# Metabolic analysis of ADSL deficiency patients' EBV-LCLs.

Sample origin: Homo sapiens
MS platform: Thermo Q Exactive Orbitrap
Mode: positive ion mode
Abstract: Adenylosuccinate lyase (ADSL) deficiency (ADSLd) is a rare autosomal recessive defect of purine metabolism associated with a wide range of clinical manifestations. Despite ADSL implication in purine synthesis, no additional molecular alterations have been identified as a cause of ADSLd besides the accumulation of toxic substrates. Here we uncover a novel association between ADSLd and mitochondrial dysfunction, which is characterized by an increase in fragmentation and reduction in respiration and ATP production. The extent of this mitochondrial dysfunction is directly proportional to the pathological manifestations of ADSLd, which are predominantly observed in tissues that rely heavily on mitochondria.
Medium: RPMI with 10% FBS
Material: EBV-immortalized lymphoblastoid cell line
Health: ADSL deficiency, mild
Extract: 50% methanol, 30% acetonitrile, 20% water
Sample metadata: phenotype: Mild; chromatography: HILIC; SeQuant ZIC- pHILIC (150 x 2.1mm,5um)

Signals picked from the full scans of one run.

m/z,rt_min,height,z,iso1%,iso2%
282.030,4.40,1.7e5,-,-,-
85.028,4.42,2.3e5,-,-,-
338.143,4.42,1.9e5,-,-,-
118.070,4.44,6.3e5,-,-,-
180.159,4.44,1.5e5,-,-,-
118.073,4.46,9.5e5,-,-,-
204.096,4.49,5.4e5,-,-,-
251.124,4.49,2.6e5,-,-,-
332.999,4.49,1.8e5,-,-,-
127.073,4.51,9.6e5,-,-,-
100.112,4.51,3.0e5,-,-,-
118.049,4.51,3.0e5,-,-,-
184.064,4.51,1.7e5,-,-,-
123.040,4.51,9.3e4,-,-,-
149.023,4.53,3.3e5,-,-,-
188.201,4.53,2.4e5,-,-,-
476.306,4.53,2.0e5,-,-,-
270.181,4.53,1.8e5,-,-,-
118.079,4.55,9.1e5,-,-,-
321.202,4.55,1.8e5,-,-,-
118.076,4.57,8.2e5,-,-,-
135.102,4.57,2.1e5,-,-,-
237.169,4.57,1.7e5,-,-,-
141.072,4.57,1.7e5,-,-,-
139.018,4.59,4.4e5,-,-,-
186.113,4.59,4.1e5,-,-,-
98.984,4.59,2.6e5,-,-,-
104.107,4.61,9.9e5,-,-,-
257.147,4.61,8.7e5,-,-,-
156.042,4.63,2.9e5,-,-,-
191.081,4.63,1.1e5,-,-,-
176.139,4.65,4.6e5,-,-,-
273.167,4.65,4.4e5,-,-,-
132.107,4.65,4.3e5,-,-,-
120.102,4.65,3.4e5,-,-,-
98.984,4.65,2.8e5,-,-,-
458.102,4.65,2.5e5,-,-,-
215.125,4.65,2.5e5,-,-,-
146.081,4.65,2.3e5,-,-,-
514.312,4.65,1.5e5,-,-,-
117.775,4.65,1.5e5,-,-,-
132.143,4.65,8.6e4,-,-,-
118.051,4.68,1.1e6,-,-,-
166.107,4.68,8.3e5,-,-,-
137.046,4.68,7.1e5,-,-,-
118.103,4.68,5.1e5,-,-,-
288.192,4.68,4.2e5,-,-,-
216.058,4.68,3.9e5,-,-,-
132.096,4.68,3.8e5,-,-,-
460.100,4.68,2.9e5,-,-,-
307.044,4.68,2.6e5,-,-,-
176.066,4.68,2.3e5,-,-,-
200.173,4.68,2.1e5,-,-,-
291.070,4.70,8.9e5,-,-,-
133.099,4.70,2.3e5,-,-,-
226.068,4.70,1.8e5,-,-,-
132.118,4.70,1.3e5,-,-,-
133.108,4.70,1.2e5,-,-,-
370.233,4.72,4.8e5,-,-,-
269.088,4.72,4.3e5,-,-,-
132.117,4.72,2.0e5,-,-,-
167.082,4.72,1.8e5,-,-,-
132.087,4.72,1.5e5,-,-,-
95.060,4.74,5.6e5,1,6,-
118.052,4.74,4.9e5,-,-,-
144.927,4.74,2.1e5,-,-,-
343.189,4.74,1.5e5,-,-,-
418.316,4.74,1.4e5,-,-,-
332.096,4.74,1.4e5,-,-,-
245.150,4.74,1.3e5,-,-,-
512.415,4.74,1.2e5,-,-,-
139.050,4.76,9.4e5,-,-,-
103.955,4.76,1.8e5,-,-,-
97.991,4.76,1.3e5,-,-,-
257.074,4.76,1.3e5,-,-,-
132.060,4.76,1.1e5,-,-,-
292.073,4.76,1.0e5,-,-,-
134.109,4.76,1.0e5,-,-,-
212.084,4.78,2.1e5,-,-,-
223.169,4.78,1.0e5,-,-,-
254.139,4.80,1.0e5,-,-,-
146.027,4.80,8.8e4,-,-,-
315.158,4.82,2.0e5,-,-,-
220.118,4.82,1.2e5,-,-,-
114.055,4.82,9.6e4,-,-,-
273.134,4.82,8.6e4,-,-,-
211.108,4.82,8.3e4,-,-,-
104.053,4.84,5.4e5,-,-,-
98.984,4.84,3.2e5,-,-,-
234.015,4.84,1.7e5,-,-,-
235.154,4.84,1.1e5,-,-,-
102.068,4.84,1.0e5,-,-,-
194.129,4.84,9.1e4,-,-,-
132.066,4.84,8.5e4,-,-,-
248.149,4.87,8.5e5,1,13,-
213.123,4.87,6.2e5,1,17,-
205.082,4.87,2.0e5,-,-,-
180.045,4.87,1.6e5,-,-,-
170.081,4.87,1.5e5,-,-,-
168.066,4.87,1.5e5,-,-,-
186.124,4.87,1.5e5,-,-,-
188.128,4.87,1.4e5,-,-,-
117.066,4.87,1.1e5,-,-,-
298.097,4.87,1.1e5,-,-,-
151.058,4.87,1.0e5,-,-,-
126.091,4.87,9.8e4,-,-,-
179.128,4.87,9.2e4,-,-,-
172.133,4.87,8.4e4,-,-,-
164.092,4.89,1.8e5,-,-,-
194.022,4.89,1.0e5,-,-,-
177.055,4.89,1.0e5,-,-,-
212.033,4.89,9.5e4,-,-,-
212.085,4.91,1.8e5,-,-,-
191.128,4.91,9.6e4,-,-,-
203.139,4.93,2.3e5,-,-,-
102.055,4.93,2.0e5,-,-,-
135.028,4.93,1.3e5,-,-,-
157.061,4.93,1.1e5,-,-,-
174.992,4.93,9.5e4,-,-,-
299.986,4.93,8.6e4,-,-,-
406.203,4.95,1.5e5,-,-,-
155.054,4.97,4.8e5,-,-,-
98.984,4.97,2.8e5,-,-,-
148.043,4.97,2.1e5,-,-,-
362.023,4.99,8.4e4,-,-,-
114.091,5.04,9.8e5,-,-,-
223.129,5.04,3.5e5,-,-,-
117.139,5.06,4.8e5,-,-,-
288.225,5.06,1.1e5,-,-,-
190.050,5.06,9.8e4,-,-,-
194.048,5.12,2.1e5,-,-,-
200.201,5.12,9.3e4,-,-,-
204.087,5.14,2.5e5,-,-,-
244.079,5.14,2.4e5,-,-,-
198.185,5.14,1.4e5,-,-,-
154.086,5.16,1.1e5,-,-,-
158.096,5.18,9.2e4,-,-,-
138.055,5.20,2.4e5,-,-,-
159.092,5.20,2.3e5,-,-,-
256.165,5.20,2.0e5,-,-,-
147.076,5.20,9.8e4,-,-,-
101.074,5.20,9.4e4,-,-,-
222.097,5.20,8.9e4,-,-,-
141.113,5.22,9.6e5,-,-,-
188.071,5.22,9.4e5,-,-,-
218.114,5.22,1.2e5,-,-,-
194.102,5.22,1.1e5,-,-,-
159.076,5.22,9.2e4,-,-,-
172.110,5.22,8.3e4,-,-,-
114.091,5.25,1.0e6,-,-,-
182.048,5.25,1.3e5,-,-,-
178.086,5.25,1.0e5,-,-,-
107.070,5.25,1.0e5,-,-,-
142.123,5.25,9.8e4,-,-,-
186.076,5.27,2.0e5,-,-,-
187.108,5.29,2.2e5,-,-,-
240.096,5.29,1.7e5,-,-,-
128.107,5.29,1.1e5,-,-,-
141.066,5.29,1.1e5,-,-,-
261.144,5.29,1.1e5,-,-,-
190.957,5.29,1.0e5,-,-,-
130.065,5.29,9.0e4,-,-,-
170.118,5.31,7.2e5,1,16,-
199.105,5.31,2.3e5,-,-,-
189.074,5.31,1.6e5,-,-,-
270.181,5.33,1.8e5,-,-,-
229.155,5.33,1.8e5,-,-,-
250.988,5.33,1.2e5,-,-,-
360.047,5.33,1.1e5,-,-,-
242.158,5.33,1.1e5,-,-,-
105.954,5.33,8.6e4,-,-,-
211.144,5.33,8.4e4,-,-,-
98.984,5.35,3.1e5,-,-,-
101.107,5.37,1.4e5,-,-,-
296.052,5.37,1.2e5,-,-,-
237.911,5.37,9.9e4,-,-,-
89.079,5.37,9.3e4,-,-,-
358.050,5.39,1.2e5,-,-,-
114.091,5.41,9.9e5,-,-,-
184.097,5.41,1.1e5,-,-,-
286.201,5.41,9.6e4,-,-,-
162.112,5.43,2.2e5,-,-,-
229.141,5.43,1.3e5,-,-,-
239.089,5.43,1.1e5,-,-,-
112.051,5.46,2.1e5,-,-,-
309.204,5.46,8.7e4,-,-,-
139.018,5.48,4.4e5,-,-,-
274.910,5.48,1.6e5,-,-,-
141.114,5.50,1.0e6,-,-,-
205.118,5.50,5.4e5,-,-,-
244.093,5.50,2.0e5,-,-,-
234.918,5.54,3.4e5,-,-,-
256.059,5.54,1.4e5,-,-,-
266.075,5.54,1.4e5,-,-,-
296.918,5.54,1.1e5,-,-,-
318.900,5.54,9.0e4,-,-,-
168.946,5.56,3.6e5,-,-,-
107.060,5.56,9.3e4,-,-,-
362.023,5.56,8.8e4,-,-,-
337.177,5.58,9.0e4,-,-,-
127.050,5.60,6.9e5,-,-,-
151.032,5.60,1.2e5,-,-,-
204.134,5.60,9.8e4,-,-,-
134.118,5.63,1.8e5,-,-,-
276.196,5.63,1.7e5,-,-,-
284.134,5.69,1.4e5,-,-,-
212.063,5.69,9.7e4,-,-,-
187.999,5.69,9.0e4,-,-,-
198.113,5.71,1.4e5,-,-,-
220.182,5.71,8.5e4,-,-,-
114.091,5.73,1.1e6,-,-,-
123.055,5.73,6.5e5,-,-,-
105.074,5.73,3.1e5,-,-,-
98.984,5.73,2.9e5,-,-,-
145.097,5.73,2.2e5,-,-,-
225.123,5.73,1.1e5,-,-,-
126.066,5.73,8.7e4,-,-,-
158.081,5.75,1.9e5,-,-,-
252.144,5.75,1.7e5,-,-,-
152.071,5.75,1.2e5,-,-,-
178.107,5.75,9.8e4,-,-,-
273.134,5.75,8.6e4,-,-,-
99.055,5.77,4.1e5,-,-,-
344.035,5.77,1.9e5,-,-,-
158.118,5.77,1.7e5,-,-,-
180.159,5.77,1.1e5,-,-,-
283.175,5.77,9.7e4,-,-,-
296.150,5.77,9.0e4,-,-,-
200.128,5.77,9.0e4,-,-,-
142.117,5.77,8.4e4,-,-,-
221.138,5.79,9.0e4,-,-,-
332.999,5.81,1.7e5,-,-,-
134.081,5.81,1.5e5,-,-,-
185.092,5.81,1.5e5,-,-,-
228.084,5.81,1.1e5,-,-,-
268.154,5.81,9.3e4,-,-,-
218.102,5.81,8.9e4,-,-,-
173.092,5.84,6.8e5,-,-,-
152.057,5.84,2.2e5,-,-,-
167.107,5.84,1.1e5,-,-,-
546.487,5.84,1.0e5,-,-,-
181.122,5.84,9.1e4,-,-,-
144.066,5.84,8.8e4,-,-,-
444.087,5.84,8.5e4,-,-,-
174.039,5.86,3.8e5,-,-,-
280.165,5.86,1.5e5,-,-,-
332.005,5.86,1.5e5,-,-,-
217.118,5.86,1.1e5,-,-,-
188.958,5.86,8.7e4,-,-,-
176.092,5.88,1.8e5,-,-,-
212.063,5.88,1.5e5,-,-,-
197.117,5.88,1.0e5,-,-,-
202.043,5.88,1.0e5,-,-,-
212.109,5.88,1.0e5,-,-,-
103.087,5.88,9.5e4,-,-,-
101.068,5.88,9.0e4,-,-,-
206.102,5.90,3.6e5,-,-,-
229.118,5.90,1.1e5,-,-,-
118.090,5.90,9.6e4,-,-,-
113.071,5.90,8.8e4,-,-,-
275.104,5.92,2.3e5,-,-,-
306.181,5.92,1.6e5,-,-,-
166.072,5.92,1.4e5,-,-,-
116.071,5.94,5.7e5,-,-,-
212.106,5.94,2.4e5,-,-,-
212.104,5.94,2.1e5,-,-,-
276.065,5.94,1.7e5,-,-,-
95.024,5.94,1.4e5,-,-,-
439.382,5.94,1.4e5,-,-,-
215.101,5.94,1.3e5,-,-,-
257.074,5.94,1.1e5,-,-,-
367.144,5.94,9.8e4,-,-,-
182.118,5.94,8.5e4,-,-,-
314.179,5.94,8.4e4,-,-,-
214.099,5.96,2.7e5,-,-,-
760.583,5.96,1.8e5,-,-,-
786.598,5.96,1.2e5,-,-,-
312.180,5.96,1.1e5,-,-,-
212.082,5.96,9.9e4,-,-,-
226.107,5.96,8.9e4,-,-,-
72.081,5.98,8.2e5,1,8,-
203.139,5.98,6.5e5,-,-,-
130.086,5.98,6.0e5,-,-,-
454.134,5.98,3.7e5,1,12,34
159.113,5.98,3.6e5,-,-,-
111.067,5.98,3.4e5,-,-,-
247.129,5.98,1.1e5,-,-,-
365.252,5.98,9.3e4,-,-,-
338.161,5.98,8.7e4,-,-,-
210.093,6.00,5.1e5,-,-,-
103.125,6.00,4.0e5,-,-,-
213.094,6.00,2.0e5,-,-,-
188.054,6.00,1.4e5,-,-,-
126.118,6.00,1.4e5,-,-,-
342.202,6.00,1.3e5,-,-,-
246.134,6.00,1.2e5,-,-,-
199.127,6.00,1.2e5,-,-,-
220.106,6.00,1.2e5,-,-,-
118.091,6.00,1.2e5,-,-,-
140.068,6.00,1.1e5,-,-,-
316.057,6.00,1.1e5,-,-,-
394.189,6.00,1.1e5,-,-,-
180.102,6.00,1.1e5,-,-,-
119.083,6.00,8.6e4,-,-,-
126.150,6.02,4.7e5,-,-,-
170.100,6.02,4.5e5,-,-,-
126.175,6.02,2.5e5,-,-,-
317.211,6.02,1.7e5,-,-,-
126.097,6.02,1.6e5,-,-,-
118.083,6.02,1.0e5,-,-,-
162.050,6.02,9.2e4,-,-,-
195.088,6.05,4.3e5,-,-,-
144.102,6.05,3.8e5,-,-,-
356.218,6.05,2.0e5,-,-,-
337.224,6.05,2.0e5,-,-,-
381.188,6.05,1.5e5,-,-,-
183.102,6.05,1.3e5,-,-,-
540.447,6.05,1.2e5,-,-,-
199.108,6.05,9.9e4,-,-,-
168.069,6.05,9.2e4,-,-,-
105.042,6.07,3.4e5,-,-,-
508.347,6.07,3.3e5,-,-,-
79.125,6.07,2.7e5,-,-,-
212.087,6.07,2.5e5,-,-,-
191.111,6.07,2.3e5,-,-,-
228.123,6.07,2.2e5,-,-,-
438.305,6.07,1.1e5,-,-,-
401.247,6.07,1.1e5,-,-,-
395.356,6.07,1.0e5,-,-,-
225.148,6.07,8.4e4,-,-,-
86.096,6.09,5.4e5,-,-,-
127.134,6.09,4.3e5,-,-,-
452.137,6.09,3.8e5,-,-,-
383.217,6.09,2.0e5,-,-,-
761.587,6.09,1.2e5,-,-,-
143.118,6.09,1.1e5,-,-,-
210.113,6.09,1.1e5,-,-,-
483.408,6.09,1.0e5,-,-,-
232.118,6.09,9.9e4,-,-,-
357.204,6.09,9.5e4,-,-,-
228.084,6.09,8.4e4,-,-,-
81.134,6.11,5.4e5,-,-,-
126.130,6.11,3.2e5,-,-,-
212.085,6.11,2.9e5,-,-,-
193.134,6.11,2.1e5,-,-,-
288.253,6.11,1.1e5,-,-,-
227.139,6.11,9.5e4,-,-,-
366.284,6.11,9.3e4,-,-,-
169.134,6.11,8.4e4,-,-,-
198.124,6.13,1.1e6,-,-,-
126.140,6.13,5.5e5,-,-,-
126.151,6.13,4.9e5,-,-,-
408.368,6.13,2.9e5,-,-,-
98.984,6.13,2.8e5,-,-,-
126.124,6.13,2.7e5,-,-,-
126.144,6.13,2.0e5,-,-,-
126.155,6.13,1.8e5,-,-,-
212.127,6.13,1.8e5,-,-,-
126.126,6.13,1.6e5,-,-,-
215.094,6.13,1.5e5,-,-,-
365.207,6.13,1.1e5,-,-,-
155.081,6.13,9.6e4,-,-,-
196.080,6.15,2.1e5,-,-,-
202.107,6.15,1.8e5,-,-,-
154.134,6.15,1.4e5,-,-,-
780.632,6.15,1.2e5,-,-,-
111.044,6.15,1.1e5,-,-,-
107.060,6.15,9.8e4,-,-,-
264.159,6.15,9.8e4,-,-,-
216.123,6.17,1.3e5,-,-,-
186.222,6.17,1.1e5,-,-,-
244.118,6.17,1.0e5,-,-,-
273.167,6.19,2.5e5,-,-,-
228.059,6.19,1.0e5,-,-,-
168.102,6.19,8.5e4,-,-,-
194.102,6.21,4.9e5,-,-,-
193.095,6.21,2.5e5,-,-,-
126.121,6.21,2.3e5,-,-,-
224.128,6.21,2.2e5,-,-,-
203.103,6.21,2.0e5,-,-,-
240.171,6.21,1.5e5,-,-,-
244.129,6.21,1.3e5,-,-,-
151.033,6.21,1.3e5,-,-,-
250.988,6.21,1.0e5,-,-,-
349.994,6.23,1.2e5,-,-,-
172.110,6.23,1.0e5,-,-,-
185.165,6.25,1.5e5,-,-,-
171.109,6.25,1.3e5,-,-,-
112.076,6.25,1.1e5,-,-,-
109.076,6.25,1.0e5,-,-,-
251.175,6.25,1.0e5,-,-,-
364.342,6.28,1.3e5,-,-,-
224.186,6.28,1.1e5,-,-,-
181.008,6.28,1.1e5,-,-,-
113.071,6.28,9.3e4,-,-,-
98.984,6.30,2.1e5,-,-,-
152.047,6.30,2.1e5,-,-,-
214.099,6.30,2.1e5,-,-,-
123.055,6.32,4.3e5,-,-,-
167.082,6.32,1.9e5,-,-,-
